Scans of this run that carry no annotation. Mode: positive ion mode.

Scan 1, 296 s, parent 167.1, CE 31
above 40% of base peak: 135.1. 10-40%: 120.1. below 10%: 152.9 149.1 139.1 138.2 134.2 125.1 123.2 121.1.

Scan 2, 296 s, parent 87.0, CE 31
above 40% of base peak: 69.1. 10-40%: 55.2. below 10%: 57.3.

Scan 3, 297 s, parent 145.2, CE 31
above 40% of base peak: 127.0 85.1. below 10%: 103.2 99.2 86.1.

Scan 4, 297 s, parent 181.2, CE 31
above 40% of base peak: 134.1 133.2. 10-40%: 135.2. below 10%: 163.1 162.0 160.9 149.0 136.1 132.2.

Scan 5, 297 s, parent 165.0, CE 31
above 40% of base peak: 133.1. below 10%: 134.1 132.1.

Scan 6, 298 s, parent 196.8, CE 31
above 40% of base peak: 179.1 178.1 164.0 154.1. 10-40%: 169.0 168.1 167.0 165.1 151.1 137.2.

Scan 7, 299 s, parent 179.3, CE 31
above 40% of base peak: 123.0 109.1 95.1. 10-40%: 161.1 135.1 133.1 121.2 119.1 105.1 81.1.

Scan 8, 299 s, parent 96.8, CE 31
above 40% of base peak: 79.1 69.2 55.2. below 10%: 68.2.

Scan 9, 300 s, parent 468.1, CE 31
above 40% of base peak: 451.1. 10-40%: 450.4 449.3 435.1 393.3 383.3. below 10%: 458.8 439.1 424.4 394.3.

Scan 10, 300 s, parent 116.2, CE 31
above 40% of base peak: 70.1. below 10%: 84.1.

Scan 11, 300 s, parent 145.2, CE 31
above 40% of base peak: 127.1 85.1. below 10%: 103.1 99.1 86.2.

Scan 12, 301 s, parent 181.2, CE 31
above 40% of base peak: 134.2 133.2. 10-40%: 135.1. below 10%: 163.1 162.1 161.0 149.0 136.1 132.1.

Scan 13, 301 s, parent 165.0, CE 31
above 40% of base peak: 133.0. below 10%: 134.0 132.1.

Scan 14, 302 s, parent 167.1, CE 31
above 40% of base peak: 134.9. 10-40%: 120.1. below 10%: 153.0 149.1 139.1 125.2 123.2 121.1 111.2.

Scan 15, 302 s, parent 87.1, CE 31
above 40% of base peak: 69.1 55.1. below 10%: 59.2 57.1.

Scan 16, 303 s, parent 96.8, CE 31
above 40% of base peak: 79.0 69.1 55.1. below 10%: 97.2.

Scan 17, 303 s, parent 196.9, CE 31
above 40% of base peak: 179.1 168.1. 10-40%: 178.1 169.2 167.1 163.9 154.1 151.1 141.1 137.1.

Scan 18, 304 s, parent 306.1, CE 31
above 40% of base peak: 288.9. below 10%: 271.2 216.7 145.1.

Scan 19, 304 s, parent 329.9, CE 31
above 40% of base peak: 295.2. below 10%: 313.1 312.2 311.1 297.1 283.2 255.1 252.9.

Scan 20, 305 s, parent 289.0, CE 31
above 40% of base peak: 270.2. 10-40%: 271.2 118.2. below 10%: 257.0 256.0 243.0 242.1 145.0 144.2 100.2.

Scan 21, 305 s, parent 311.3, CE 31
above 40% of base peak: 311.3 293.2 292.3 251.2. 10-40%: 294.3 282.7 279.3 278.5 275.4 167.2.

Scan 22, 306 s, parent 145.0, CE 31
above 40% of base peak: 127.0 85.1 73.1. below 10%: 126.2 103.1 99.1 86.1.

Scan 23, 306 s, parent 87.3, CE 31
above 40% of base peak: 69.1 55.1. below 10%: 87.2 59.2 57.2.

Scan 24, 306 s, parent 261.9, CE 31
above 40% of base peak: 244.2 243.1 233.0 230.0 229.1. 10-40%: 245.2 234.1 219.1 215.3 191.2.

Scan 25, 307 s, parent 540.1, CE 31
above 40% of base peak: 523.1 522.1 521.3 507.2. 10-40%: 509.1 505.8 496.4 495.3 493.3 463.7.

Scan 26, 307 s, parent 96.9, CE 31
above 40% of base peak: 69.2 55.2. 10-40%: 79.2 70.1 68.1. below 10%: 97.2 67.4.

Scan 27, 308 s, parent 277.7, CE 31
above 40% of base peak: 259.2 241.2 219.1 201.1. 10-40%: 260.2 245.0 235.3 234.6 231.1 217.2.

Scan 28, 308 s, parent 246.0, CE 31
above 40% of base peak: 229.2. 10-40%: 228.3 227.2 213.1 199.0. below 10%: 218.3 214.2 203.0 200.0 156.1.

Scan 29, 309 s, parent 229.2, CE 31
above 40% of base peak: 155.1. 10-40%: 154.3. below 10%: 173.0 109.2.

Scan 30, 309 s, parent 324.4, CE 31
above 40% of base peak: 306.3. 10-40%: 307.3 305.3 288.3 287.3 100.0. below 10%: 280.2 262.3 221.2 113.1.

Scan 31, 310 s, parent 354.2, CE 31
above 40% of base peak: 174.9 103.1. 10-40%: 336.8. below 10%: 336.0.

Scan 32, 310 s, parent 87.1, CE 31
above 40% of base peak: 69.2 55.1. 10-40%: 57.2. below 10%: 87.2.

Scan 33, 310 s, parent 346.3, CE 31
above 40% of base peak: 329.2 328.4 327.2. 10-40%: 315.1 313.1 311.0 302.2 296.9 275.3 242.3.

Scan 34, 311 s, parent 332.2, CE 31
above 40% of base peak: 297.1. below 10%: 315.2 314.4 313.1 299.1 191.1.

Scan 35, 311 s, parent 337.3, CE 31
above 40% of base peak: 319.3 305.1 263.1. 10-40%: 328.0 320.1 318.4 277.1 264.2 197.1 127.2.

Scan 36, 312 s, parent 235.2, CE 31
above 40% of base peak: 179.1. below 10%: 180.1 123.1.

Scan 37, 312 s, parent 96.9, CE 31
above 40% of base peak: 69.1 55.2. 10-40%: 68.3. below 10%: 79.0.

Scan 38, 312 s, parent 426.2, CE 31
above 40% of base peak: 373.2. 10-40%: 391.0 355.2. below 10%: 390.4 381.1.

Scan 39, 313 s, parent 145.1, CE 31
above 40% of base peak: 127.0 85.1. below 10%: 103.2 99.2 86.1.

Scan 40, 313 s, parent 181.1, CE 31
above 40% of base peak: 134.2 133.2. 10-40%: 135.1 116.1. below 10%: 163.0 162.1 160.9 149.0 132.3.

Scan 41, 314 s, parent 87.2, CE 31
above 40% of base peak: 69.2 55.1. below 10%: 57.2.

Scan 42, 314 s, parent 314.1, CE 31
above 40% of base peak: 295.1 281.2 204.9 179.2. 10-40%: 297.2 296.2 285.1 267.2 239.1 149.0.

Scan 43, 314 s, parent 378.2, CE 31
above 40% of base peak: 360.9. 10-40%: 288.9 216.8 144.9. below 10%: 215.7.

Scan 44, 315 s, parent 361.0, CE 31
above 40% of base peak: 361.2 342.8 327.9 300.2 268.1. 10-40%: 341.5 333.0 332.0 330.2 328.9.

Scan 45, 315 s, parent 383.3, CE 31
above 40% of base peak: 383.6 365.2 364.3 327.3. 10-40%: 367.0 351.2 311.5 292.9 291.4 253.4.

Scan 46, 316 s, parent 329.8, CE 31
above 40% of base peak: 313.4 311.2 299.3 287.0 285.3 284.5 283.0 273.1 245.3. 10-40%: 301.3.

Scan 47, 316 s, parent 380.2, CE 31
above 40% of base peak: 361.9. 10-40%: 289.9 144.9. below 10%: 363.0 288.8 217.7 216.8 146.0.

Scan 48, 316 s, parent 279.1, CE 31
above 40% of base peak: 204.9. 10-40%: 149.1.

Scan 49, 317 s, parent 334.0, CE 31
above 40% of base peak: 317.1 315.1 299.1. 10-40%: 316.1 303.2 302.1 301.2 298.4 287.2 273.2.

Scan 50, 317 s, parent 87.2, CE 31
above 40% of base peak: 69.2 55.1. below 10%: 57.2.

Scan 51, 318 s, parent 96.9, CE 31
above 40% of base peak: 69.1 55.1. 10-40%: 68.2 67.0. below 10%: 96.7 56.2.

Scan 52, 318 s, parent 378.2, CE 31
above 40% of base peak: 360.9. 10-40%: 289.0 216.7 144.9.

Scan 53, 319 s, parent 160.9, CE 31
above 40% of base peak: 129.0. 10-40%: 143.0 128.1. below 10%: 144.1 142.0 133.1 118.1 117.0 115.1 114.1.

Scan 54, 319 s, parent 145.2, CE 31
above 40% of base peak: 127.1 85.1. below 10%: 103.1 99.1 86.1.

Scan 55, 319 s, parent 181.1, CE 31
above 40% of base peak: 134.1 133.1. 10-40%: 135.1 116.2. below 10%: 163.1 162.1 160.9 149.1 132.2.

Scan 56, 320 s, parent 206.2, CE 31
above 40% of base peak: 191.2.

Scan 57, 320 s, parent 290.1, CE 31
above 40% of base peak: 273.0. 10-40%: 271.1. below 10%: 261.1 257.0 255.2 247.1 243.1 227.0 221.0 214.9.

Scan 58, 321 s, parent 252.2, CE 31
above 40% of base peak: 223.0. 10-40%: 233.2 224.0. below 10%: 234.2 225.1 209.1 207.0 204.9 195.2 177.1.

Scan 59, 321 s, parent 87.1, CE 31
above 40% of base peak: 69.1 55.1. below 10%: 59.3 57.1.

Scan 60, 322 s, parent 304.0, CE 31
above 40% of base peak: 287.2 286.4 285.1 271.1. 10-40%: 275.1 273.1 261.2 257.2 245.1 229.1.

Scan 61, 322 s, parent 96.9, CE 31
above 40% of base peak: 79.2 69.2 55.2. below 10%: 57.2.

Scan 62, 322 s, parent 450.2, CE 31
above 40% of base peak: 433.0. 10-40%: 432.4 289.0 216.6 145.0. below 10%: 361.0 288.3.

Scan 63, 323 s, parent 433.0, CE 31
above 40% of base peak: 415.2 401.2 372.9. 10-40%: 419.2 404.6 400.2 391.0 387.2 377.2 357.3.

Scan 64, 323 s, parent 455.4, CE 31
above 40% of base peak: 455.5 436.9. 10-40%: 423.0 417.7 398.7 383.3. below 10%: 437.8 400.5 313.4 287.1.

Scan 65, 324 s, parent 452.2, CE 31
above 40% of base peak: 433.9. 10-40%: 290.0 289.0. below 10%: 435.0 362.0 361.1 217.6 216.7 146.0 144.9.

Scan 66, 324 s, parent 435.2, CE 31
above 40% of base peak: 435.3 420.9 418.2 417.1 393.9 391.6 389.4 388.3 375.1 196.9.

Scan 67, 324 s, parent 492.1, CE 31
above 40% of base peak: 459.0. 10-40%: 483.2 475.1 474.2 473.3 460.5 445.2 432.9 431.4 427.0.

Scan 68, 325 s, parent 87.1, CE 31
above 40% of base peak: 69.2 55.1. 10-40%: 57.1.

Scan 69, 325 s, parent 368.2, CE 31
above 40% of base peak: 351.2 350.2 349.2 335.3. 10-40%: 339.2 337.2 336.3 331.3 321.1 293.2.

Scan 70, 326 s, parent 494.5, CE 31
above 40% of base peak: 476.3. 10-40%: 184.1. below 10%: 477.3 430.8.

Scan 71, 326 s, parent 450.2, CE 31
above 40% of base peak: 432.9. 10-40%: 289.1 145.1. below 10%: 361.0 288.4 216.8 216.2 144.5.

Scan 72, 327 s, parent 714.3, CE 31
above 40% of base peak: 585.0 529.0 473.0. 10-40%: 584.3 528.3. below 10%: 696.4 695.6 681.3 669.4.

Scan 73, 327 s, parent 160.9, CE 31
above 40% of base peak: 129.1. 10-40%: 128.2. below 10%: 144.1 143.1 142.1 133.1 119.1 118.2 117.1 114.2.

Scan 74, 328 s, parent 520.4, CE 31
above 40% of base peak: 502.3. 10-40%: 184.2. below 10%: 503.4 391.3 177.0.

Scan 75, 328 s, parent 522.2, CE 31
above 40% of base peak: 505.1 289.1. 10-40%: 504.5 432.9 361.0 216.7. below 10%: 503.4 360.4 288.4.

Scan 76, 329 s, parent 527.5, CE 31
above 40% of base peak: 518.1 509.1. 10-40%: 527.5 510.1 502.4 473.3 471.2 465.0 455.3 290.8.

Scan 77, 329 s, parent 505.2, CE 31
above 40% of base peak: 490.9 487.7 478.0 461.1. 10-40%: 494.8 486.3 473.2 459.6 443.0 379.2.

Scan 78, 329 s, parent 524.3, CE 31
above 40% of base peak: 506.0. 10-40%: 507.1 505.3 289.9 288.9. below 10%: 434.0 361.9 360.9 217.7 216.8.

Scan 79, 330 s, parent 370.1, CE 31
above 40% of base peak: 353.3 352.6 351.3 339.2 338.4 313.4 312.8 311.1 296.3 261.3.

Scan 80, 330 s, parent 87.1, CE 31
above 40% of base peak: 69.1 55.1. below 10%: 57.1.

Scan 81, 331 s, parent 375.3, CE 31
above 40% of base peak: 358.2 357.2 343.3 342.1 301.3. 10-40%: 375.2 356.4 352.6 329.1 303.6.

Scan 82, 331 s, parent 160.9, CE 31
above 40% of base peak: 129.0. below 10%: 143.1 142.0 133.2 128.1 118.2 117.1.

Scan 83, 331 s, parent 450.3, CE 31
above 40% of base peak: 433.0. 10-40%: 288.9 216.5 144.9. below 10%: 431.7 431.0 419.5 418.3 417.3 361.1.

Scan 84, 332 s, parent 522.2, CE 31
above 40% of base peak: 505.0 504.3 288.9 184.1. 10-40%: 432.9 360.9. below 10%: 489.2 217.0 216.1 177.0.

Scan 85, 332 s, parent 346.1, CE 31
above 40% of base peak: 329.1. 10-40%: 311.3. below 10%: 313.0 285.0.

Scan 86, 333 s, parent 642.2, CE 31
above 40% of base peak: 624.2 606.2 558.3. 10-40%: 461.3. below 10%: 629.1 610.5 609.6 609.0 588.1 540.4.

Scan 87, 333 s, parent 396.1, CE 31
above 40% of base peak: 379.2 287.2. 10-40%: 361.3 269.3. below 10%: 377.5 363.1 265.0 203.2 153.1.

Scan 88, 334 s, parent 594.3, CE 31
above 40% of base peak: 577.0 289.1. 10-40%: 576.3 505.1 433.0 361.0 288.5 216.8. below 10%: 504.2 360.1.

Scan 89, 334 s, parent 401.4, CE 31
above 40% of base peak: 392.8 384.3 383.2 355.1. 10-40%: 391.7 384.9 363.4 327.4 325.3 188.3.

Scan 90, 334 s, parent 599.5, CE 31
above 40% of base peak: 599.6 581.1. 10-40%: 581.9 567.4 563.1 527.4 326.0 292.6 291.9 219.6.

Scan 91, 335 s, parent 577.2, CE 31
above 40% of base peak: 577.5 560.5 559.5 558.4 545.3 530.2 520.4 517.3 469.2 425.2.

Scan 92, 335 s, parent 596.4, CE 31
above 40% of base peak: 578.0. 10-40%: 433.9 290.0 289.1. below 10%: 506.0 432.8 362.0 361.0 288.5 216.9.

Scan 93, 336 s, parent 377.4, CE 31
above 40% of base peak: 359.6 358.8. 10-40%: 360.4 345.4 344.7 317.3 308.5 276.4 234.0 195.3.

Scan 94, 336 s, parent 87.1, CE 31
above 40% of base peak: 69.1 55.1. below 10%: 57.2.

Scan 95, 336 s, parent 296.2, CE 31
above 40% of base peak: 279.2. 10-40%: 261.2. below 10%: 277.2 263.2 243.2 223.3 165.2 151.1 123.2 109.3.

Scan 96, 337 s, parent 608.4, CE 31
above 40% of base peak: 591.3 590.5. 10-40%: 589.2 559.5. below 10%: 588.5 576.4 575.4 572.4 558.4 557.4.

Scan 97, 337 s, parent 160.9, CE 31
above 40% of base peak: 129.0. below 10%: 143.1 117.0.

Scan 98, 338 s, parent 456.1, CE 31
above 40% of base peak: 439.1.

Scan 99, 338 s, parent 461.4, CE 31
above 40% of base peak: 405.3 337.2. 10-40%: 443.3 429.3 406.4 338.3 223.2. below 10%: 461.3 442.6 436.0.

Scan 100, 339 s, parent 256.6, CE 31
above 40% of base peak: 256.2 102.2 88.1. 10-40%: 242.1 239.1 238.2 200.3 172.3 130.0 116.1.

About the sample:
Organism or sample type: Rattus norvegicus
Instrument: Thermo Q Exactive Orbitrap
Study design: Study of cerebral metabolite pools in rat brain after acute cocaine injection and after withdrawal following repeated cocaine, compared with controls.
This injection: material: brain tissue; method: positive mode, reversed phase C18-PFP; chromatography: Reversed phase; ACE Excel 2 C18-PFP (100 x 2.1mm, 2um)
Data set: Cocaine administration and withdrawal
